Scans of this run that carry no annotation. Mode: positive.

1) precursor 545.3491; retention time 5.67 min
184.159:10  211.197:8  254.249:7  318.838:10  340.000:9  400.282:14  436.806:14  444.699:100  445.376:38  446.155:49  450.760:17  457.520:8  458.815:8  478.362:17  485.472:19  489.173:12  509.033:14  515.132:6  527.353:37  528.247:13  533.728:8  545.357:27

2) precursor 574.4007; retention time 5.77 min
102.067:29  124.081:19  133.086:100  146.094:12  155.099:8  177.112:40  199.124:9  232.036:6  254.824:6  320.389:5  327.212:5  332.802:5

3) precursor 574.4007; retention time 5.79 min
221.192:6  265.314:3  273.869:4  337.233:4  351.980:6  366.295:4  367.289:6  381.212:5  389.655:5  396.073:6  400.704:12  451.378:4  452.462:5  507.347:6  514.336:4  520.497:55  524.756:100  548.347:5  555.736:4  556.476:11  557.387:7  559.320:4

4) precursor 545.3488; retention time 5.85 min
113.084:16  241.125:18  304.698:19  328.940:14  334.705:17  357.135:39  360.167:25  408.858:15  427.683:16  447.335:25  450.455:15  459.286:27  460.232:19  469.404:21  484.157:18  485.233:42  509.351:40  510.251:44  513.663:19  526.474:19  527.414:85  536.390:100

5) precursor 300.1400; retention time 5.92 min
93.059:8  95.031:2  98.118:4  108.873:15  112.034:3  123.025:13  126.856:3  137.082:4  146.946:4  166.985:8  168.133:3  169.196:5  198.961:20  200.063:28  240.111:6  244.144:3  254.182:7  273.270:6  281.281:4  282.196:43  283.226:100  285.939:4

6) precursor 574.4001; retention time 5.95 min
307.163:16  337.389:22  350.262:13  352.099:23  366.689:21  367.784:16  409.023:14  411.440:15  419.372:24  420.385:24  449.439:20  451.427:86  452.369:69  487.336:29  520.353:97  524.792:100  539.300:16  548.312:24  555.452:32  556.393:61  557.331:22  565.394:13

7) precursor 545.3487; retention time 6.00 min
165.094:4  184.043:6  185.172:3  239.144:11  255.115:10  327.245:9  333.317:5  335.115:5  369.422:6  375.294:2  398.336:10  405.481:3  413.099:2  419.415:5  427.129:7  447.332:6  455.358:9  485.855:13  487.248:26  499.220:5  515.173:6  527.205:100

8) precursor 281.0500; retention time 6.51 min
109.069:30  127.108:7  136.986:15  139.090:11  149.997:19  151.080:18  171.199:7  181.176:13  185.139:12  205.180:32  206.037:17  207.135:100  225.106:7  235.223:19  239.008:13  245.167:56  246.209:39  253.223:16  264.267:29  265.078:24  266.123:21  267.099:74

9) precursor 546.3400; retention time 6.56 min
104.107:4  184.073:100  185.077:40  186.077:23  528.335:3  546.345:6

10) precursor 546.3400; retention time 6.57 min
124.925:2  183.990:100  185.014:36  186.012:20  526.245:3  527.315:36  528.300:98  529.275:25

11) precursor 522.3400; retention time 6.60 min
104.107:4  184.073:100  185.077:38  186.077:26  504.334:3  522.346:2

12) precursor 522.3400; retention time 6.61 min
124.934:2  184.030:83  185.038:35  186.049:21  485.365:3  486.408:3  502.362:4  503.351:25  504.331:100

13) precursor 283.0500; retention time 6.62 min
89.107:19  122.981:12  133.095:16  165.160:7  171.060:19  181.164:15  185.076:13  195.036:8  208.975:7  221.209:12  223.250:24  225.278:21  226.164:6  227.191:8  237.194:6  246.897:11  248.254:7  264.253:17  265.140:68  266.152:20  267.038:100  269.071:27

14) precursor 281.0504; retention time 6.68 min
81.104:2  99.092:5  123.018:6  131.016:5  149.982:2  151.055:10  167.159:3  169.168:6  200.876:2  205.116:5  207.117:22  208.972:4  235.249:6  240.087:6  245.081:8  246.264:4  263.229:100  264.199:9  265.190:9  267.039:13  269.918:4

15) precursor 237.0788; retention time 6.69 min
104.075:68  109.147:2  121.065:3  123.032:3  144.167:2  153.091:10  159.033:11  171.208:19  180.198:5  191.178:9  194.994:8  201.190:5  205.229:5  216.791:3  219.134:100  219.968:3  223.024:7

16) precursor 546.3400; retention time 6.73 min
104.107:44  105.110:14  167.979:4  184.073:100  185.077:35  186.077:22  485.203:5  527.335:2  528.335:12  546.345:40

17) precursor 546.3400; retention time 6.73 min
184.029:34  185.031:12  186.037:5  485.201:6  526.579:5  527.349:93  528.325:100  529.343:24

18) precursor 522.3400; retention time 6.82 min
104.107:45  105.110:14  184.073:100  185.077:39  186.078:26  504.334:15  522.345:65

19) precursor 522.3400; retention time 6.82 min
184.013:25  185.013:10  186.005:6  502.301:4  503.306:29  504.301:100

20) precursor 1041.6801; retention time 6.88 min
104.107:56  105.110:9  125.000:4  184.073:100  185.077:18  186.078:6  258.110:2  502.330:6  503.333:9  504.336:6  520.340:32  521.343:47  522.346:31

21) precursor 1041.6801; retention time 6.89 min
502.220:9  503.239:16  504.232:8  520.265:69  521.270:100  522.233:61  534.251:4  535.234:5  536.237:3  542.241:3  623.325:13  624.340:27  625.349:22  982.557:3

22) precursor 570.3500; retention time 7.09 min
183.980:95  371.150:4  509.216:6  510.195:31  511.212:12  552.273:100  553.334:10

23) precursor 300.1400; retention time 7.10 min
81.085:4  98.001:16  112.006:5  152.123:8  168.028:7  173.009:15  175.978:15  195.150:3  196.058:3  199.917:12  211.107:11  212.120:11  215.164:13  217.990:14  225.152:4  239.017:12  240.134:63  264.238:10  268.201:3  272.005:7  282.129:100  283.204:93

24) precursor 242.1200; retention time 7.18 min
98.112:11  106.025:15  130.122:10  137.068:10  137.898:8  140.182:9  155.094:12  155.879:7  168.035:12  169.198:7  175.090:8  182.086:81  183.080:16  185.042:7  197.061:14  200.116:31  205.146:7  210.227:21  212.260:9  213.076:13  224.051:89  225.017:100

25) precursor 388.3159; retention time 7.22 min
92.024:5  137.162:6  167.091:6  171.201:7  181.184:4  209.254:5  219.169:4  230.282:4  243.018:5  283.268:9  284.266:5  297.295:4  311.281:16  313.186:4  325.313:5  328.097:13  330.839:6  332.189:8  344.291:9  353.009:5  357.192:5  371.287:100

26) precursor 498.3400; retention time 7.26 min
104.107:4  184.073:100  185.077:42  186.078:32  480.336:3  498.347:4

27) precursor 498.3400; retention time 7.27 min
184.020:84  185.022:38  186.028:25  478.329:4  479.330:28  480.305:100

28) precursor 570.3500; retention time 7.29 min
184.026:19  371.209:3  510.294:9  511.273:5  552.354:100  553.397:12

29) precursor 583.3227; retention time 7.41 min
93.104:18  104.106:28  104.951:17  155.010:71  167.882:15  184.073:97  185.076:35  239.819:16  284.134:14  341.307:22  498.256:100  498.803:17  565.335:21  575.754:16

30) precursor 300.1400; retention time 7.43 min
95.041:14  144.161:7  148.145:12  177.116:4  199.095:7  200.119:4  206.909:14  227.065:3  239.187:9  240.138:33  241.987:6  254.198:11  255.209:8  268.228:7  272.297:8  282.260:100  283.227:56  284.163:11

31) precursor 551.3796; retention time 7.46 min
146.982:96  346.333:55  368.315:6  492.308:100  508.251:3  551.381:21

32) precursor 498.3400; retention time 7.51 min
104.107:42  105.110:13  184.073:100  185.077:38  186.077:25  315.279:3  480.335:8  498.345:16

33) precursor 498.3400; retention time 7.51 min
104.061:9  105.056:4  184.051:34  185.043:14  186.124:6  478.350:5  479.349:83  480.335:100

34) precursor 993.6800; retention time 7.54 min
104.107:60  105.110:11  125.000:3  184.073:100  185.077:19  186.078:7  258.110:2  478.329:7  479.332:10  480.335:6  496.340:42  497.343:60  498.345:40

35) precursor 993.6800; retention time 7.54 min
478.316:14  479.301:18  480.315:11  496.349:73  497.319:100  498.304:60  510.317:5  511.317:7  512.337:5  599.452:15  600.402:29  601.403:24  934.529:3

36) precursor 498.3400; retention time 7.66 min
104.107:45  105.110:14  106.110:2  184.073:100  185.077:43  186.077:34  315.280:3  480.334:11  498.345:19

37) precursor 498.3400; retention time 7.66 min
105.060:3  184.032:21  185.045:9  186.094:6  478.330:5  479.345:22  480.305:100

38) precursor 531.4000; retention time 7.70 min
104.107:48  105.110:15  106.111:2  184.073:100  185.077:39  186.078:26  513.394:16  531.405:67

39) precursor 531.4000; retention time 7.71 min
184.043:25  185.040:10  186.034:6  511.426:4  512.396:44  513.386:100

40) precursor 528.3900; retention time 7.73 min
104.107:41  105.125:2  139.926:2  173.164:2  184.073:100  209.901:2  251.235:2  345.328:3  360.789:2  417.064:2  510.383:12

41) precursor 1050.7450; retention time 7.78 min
104.107:56  125.000:3  184.073:100  258.110:3  504.345:9  511.388:9  522.355:51  529.399:52

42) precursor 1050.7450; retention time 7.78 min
504.298:15  511.330:16  522.302:98  523.327:3  529.308:100  536.296:6  543.334:6  625.387:27  632.421:26

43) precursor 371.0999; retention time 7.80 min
149.045:5  266.999:57  268.978:4  281.051:10  285.009:100  299.061:6  339.039:4  355.069:86

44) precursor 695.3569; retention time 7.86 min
137.157:19  184.100:100  236.981:15  369.182:42  450.208:45  451.993:15  503.240:16  506.528:28  544.337:30  545.457:32  597.259:16  618.167:16  624.348:19  631.357:20  635.082:23  637.349:43  649.504:30  653.813:59  656.298:14  662.293:16  678.506:19  686.831:36

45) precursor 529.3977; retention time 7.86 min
104.107:42  105.110:9  184.073:100  185.077:22  347.336:2  512.391:10

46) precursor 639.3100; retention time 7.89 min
337.023:3  338.027:3  393.086:4  394.089:8  395.091:6  471.124:2  526.183:14  527.186:31  582.246:22  583.248:100  639.311:17

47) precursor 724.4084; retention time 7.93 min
184.091:26  320.658:14  345.085:13  380.169:13  451.767:10  472.009:12  535.154:10  563.129:15  564.167:12  606.365:39  621.009:26  637.313:100  638.285:60  650.424:12  656.298:11  665.451:32  676.489:17  690.390:13  692.403:26  705.695:22  706.480:39  707.516:35

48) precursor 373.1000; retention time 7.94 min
94.886:2  106.105:3  126.914:3  143.034:3  149.044:3  266.999:12  267.999:6  268.996:45  283.048:8  285.010:16  286.010:15  287.007:82  301.059:5  357.067:100

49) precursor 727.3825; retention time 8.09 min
181.027:2  184.074:2  283.109:2  313.120:6  369.182:34  370.185:6  557.206:20  558.212:4  613.268:73  614.272:20  669.331:100  670.334:32  727.384:6

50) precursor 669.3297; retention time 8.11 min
181.027:25  189.032:4  227.048:4  245.095:10  283.110:15  284.113:2  297.126:2  313.121:35  314.124:6  339.173:4  353.189:3  369.183:100  370.187:23  383.199:4  501.146:4  557.208:47  558.211:15  613.271:76  614.274:30  615.279:3  669.334:35

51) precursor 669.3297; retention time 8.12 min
369.002:2  370.078:36  557.077:7  557.979:55  613.158:64  613.911:100

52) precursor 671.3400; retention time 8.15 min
181.026:19  182.029:5  189.031:3  227.047:3  245.094:6  246.097:4  283.109:8  284.112:7  285.115:3  313.120:19  314.123:20  315.125:9  369.182:50  370.185:74  371.188:43  557.207:8  558.210:37  559.212:43  613.267:6  614.272:59  615.275:100  671.338:61

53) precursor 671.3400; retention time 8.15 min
369.207:5  370.213:7  371.205:2  557.213:2  558.243:7  559.239:4  613.516:19  614.332:100  615.204:58

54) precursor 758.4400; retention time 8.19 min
669.358:24  670.340:48  671.333:100  741.547:2

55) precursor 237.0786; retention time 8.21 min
95.014:22  104.083:100  136.984:13  138.100:11  165.110:32  173.112:7  179.084:19  219.160:54  222.999:15

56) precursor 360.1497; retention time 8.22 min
97.134:3  120.025:5  168.943:19  185.187:9  191.044:10  283.054:78  284.125:2  288.318:7  297.834:7  303.092:8  311.040:71  314.261:16  318.758:10  330.818:12  343.140:100

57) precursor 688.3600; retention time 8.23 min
103.972:6  151.846:7  184.073:100  215.081:7  287.197:6  297.879:7  500.877:7  522.200:7  535.960:6  586.530:7  646.685:9  671.328:8

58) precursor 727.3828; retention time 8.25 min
99.015:6  101.930:6  125.894:6  195.783:6  199.888:5  223.010:6  235.970:6  237.126:6  237.988:6  304.743:6  321.918:6  341.820:6  369.182:29  375.887:6  390.448:6  426.432:6  454.662:8  555.567:6  613.267:68  659.287:6  669.331:100  689.481:6

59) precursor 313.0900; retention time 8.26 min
91.038:5  107.052:24  109.049:3  163.060:4  207.032:28  208.032:30  209.029:39  210.012:5  211.008:7  223.027:28  224.027:31  225.042:76  226.043:80  227.006:4  227.039:100  228.022:3  229.020:3  241.038:38  242.038:46  243.034:58

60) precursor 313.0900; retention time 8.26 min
89.054:12  136.978:3  207.022:43  207.982:54  208.998:95  209.916:8  211.037:21  211.913:3  223.138:50  224.093:53  225.057:100  226.283:12  227.017:37  227.756:2  230.028:5  241.085:8  242.121:6  243.190:28  257.109:4  280.982:10  295.363:3

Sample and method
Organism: Homo sapiens
Instrument: LTQ Velos ETD
Method: LC-MS/MS lipidomics, positive mode
Clinical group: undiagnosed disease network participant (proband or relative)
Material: blood plasma
Dataset: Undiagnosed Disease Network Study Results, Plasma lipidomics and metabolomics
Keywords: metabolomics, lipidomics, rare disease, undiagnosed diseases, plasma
